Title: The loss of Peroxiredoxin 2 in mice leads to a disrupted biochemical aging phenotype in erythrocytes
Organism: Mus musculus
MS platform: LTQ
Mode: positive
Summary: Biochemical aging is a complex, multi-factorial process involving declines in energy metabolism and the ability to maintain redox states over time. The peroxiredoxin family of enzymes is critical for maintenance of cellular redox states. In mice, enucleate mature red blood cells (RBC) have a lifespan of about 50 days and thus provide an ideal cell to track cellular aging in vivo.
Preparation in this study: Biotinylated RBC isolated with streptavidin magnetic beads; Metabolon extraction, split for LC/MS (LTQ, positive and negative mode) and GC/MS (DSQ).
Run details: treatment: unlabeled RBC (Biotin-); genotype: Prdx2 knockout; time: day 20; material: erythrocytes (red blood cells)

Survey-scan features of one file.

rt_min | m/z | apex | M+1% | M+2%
5.66 | 803.5 | 1.6e4 | - | -
5.66 | 311.3 | 1.5e4 | - | -
5.66 | 429.5 | 1.5e4 | - | -
5.66 | 404.1 | 1.3e4 | - | -
5.66 | 226.4 | 1.2e4 | - | -
5.66 | 578.4 | 1.2e4 | - | -
5.66 | 588.0 | 1.1e4 | - | -
5.66 | 881.7 | 1.1e4 | - | -
5.66 | 674.1 | 1.1e4 | - | -
5.66 | 194.1 | 1.0e4 | - | -
5.67 | 755.1 | 5.7e4 | - | -
5.67 | 454.0 | 5.5e4 | - | -
5.67 | 307.1 | 4.9e4 | - | -
5.67 | 744.2 | 3.2e4 | - | -
5.67 | 306.4 | 2.9e4 | - | -
5.67 | 649.4 | 2.7e4 | - | -
5.67 | 648.3 | 2.5e4 | - | -
5.67 | 336.5 | 2.5e4 | - | -
5.67 | 453.3 | 2.3e4 | - | -
5.67 | 827.6 | 2.2e4 | - | -
5.67 | 422.3 | 2.1e4 | - | -
5.67 | 372.2 | 2.0e4 | - | -
5.67 | 568.2 | 2.0e4 | - | -
5.67 | 312.4 | 1.7e4 | - | -
5.67 | 730.2 | 1.5e4 | - | -
5.67 | 321.2 | 1.4e4 | - | -
5.67 | 912.1 | 1.3e4 | - | -
5.67 | 510.1 | 1.3e4 | - | -
5.67 | 617.0 | 1.2e4 | - | -
5.67 | 571.8 | 9.8e3 | - | -
5.67 | 556.4 | 9.7e3 | - | -
5.67 | 435.2 | 5.2e4 | 44 | -
5.67 | 832.4 | 5.1e4 | - | -
5.67 | 477.9 | 4.5e4 | 42 | -
5.67 | 449.7 | 4.1e4 | - | -
5.67 | 313.2 | 3.1e4 | - | -
5.67 | 818.5 | 2.9e4 | - | -
5.67 | 482.4 | 2.8e4 | - | -
5.67 | 408.7 | 2.7e4 | - | -
5.67 | 281.3 | 2.7e4 | - | -
5.67 | 363.1 | 2.6e4 | - | -
5.67 | 393.3 | 2.6e4 | - | -
5.67 | 335.3 | 2.5e4 | - | -
5.67 | 613.3 | 2.3e4 | - | -
5.67 | 916.2 | 2.3e4 | - | -
5.67 | 857.5 | 2.1e4 | 61 | -
5.67 | 863.3 | 2.1e4 | - | -
5.67 | 745.7 | 1.9e4 | - | -
5.67 | 612.2 | 1.9e4 | - | -
5.67 | 878.5 | 1.8e4 | - | -
5.67 | 542.4 | 1.8e4 | - | -
5.67 | 295.2 | 1.8e4 | - | -
5.67 | 233.2 | 1.8e4 | - | -
5.67 | 871.5 | 1.8e4 | - | -
5.67 | 437.0 | 1.8e4 | - | -
5.67 | 447.2 | 1.7e4 | - | -
5.67 | 222.1 | 1.7e4 | - | -
5.67 | 842.5 | 1.7e4 | - | -
5.67 | 319.3 | 1.7e4 | - | -
5.67 | 446.2 | 1.6e4 | - | -
5.67 | 213.1 | 1.6e4 | - | -
5.67 | 775.8 | 1.5e4 | - | -
5.67 | 432.3 | 1.4e4 | - | -
5.67 | 464.1 | 1.4e4 | - | -
5.67 | 265.2 | 1.4e4 | - | -
5.67 | 913.4 | 1.4e4 | 74 | -
5.67 | 339.3 | 1.3e4 | - | -
5.67 | 305.3 | 1.3e4 | - | -
5.67 | 471.5 | 1.3e4 | - | -
5.67 | 274.2 | 1.3e4 | - | -
5.68 | 410.8 | 5.9e4 | - | -
5.68 | 639.3 | 4.7e4 | - | -
5.68 | 773.2 | 3.7e4 | - | -
5.68 | 398.2 | 2.9e4 | - | -
5.68 | 172.2 | 2.6e4 | - | -
5.68 | 380.2 | 2.5e4 | - | -
5.68 | 282.2 | 2.5e4 | - | -
5.68 | 357.3 | 2.4e4 | - | -
5.68 | 876.4 | 2.1e4 | 52 | -
5.68 | 853.7 | 2.1e4 | - | -
5.68 | 902.4 | 2.0e4 | - | -
5.68 | 729.7 | 2.0e4 | - | -
5.68 | 388.3 | 1.9e4 | - | -
5.68 | 845.4 | 1.9e4 | - | -
5.68 | 859.6 | 1.7e4 | - | -
5.68 | 846.7 | 1.7e4 | - | -
5.68 | 770.2 | 1.7e4 | - | -
5.68 | 192.2 | 1.6e4 | - | -
5.68 | 375.3 | 1.6e4 | - | -
5.68 | 379.3 | 1.4e4 | - | -
5.68 | 820.1 | 1.2e4 | - | -
5.68 | 663.4 | 1.2e4 | - | -
5.68 | 750.2 | 1.2e4 | - | -
5.68 | 544.2 | 1.2e4 | - | -
5.68 | 616.5 | 1.2e4 | - | -
5.68 | 886.0 | 1.2e4 | - | -
5.68 | 591.4 | 1.2e4 | - | -
5.68 | 520.3 | 1.1e4 | - | -
5.68 | 577.3 | 1.1e4 | - | -
5.68 | 525.4 | 1.1e4 | - | -
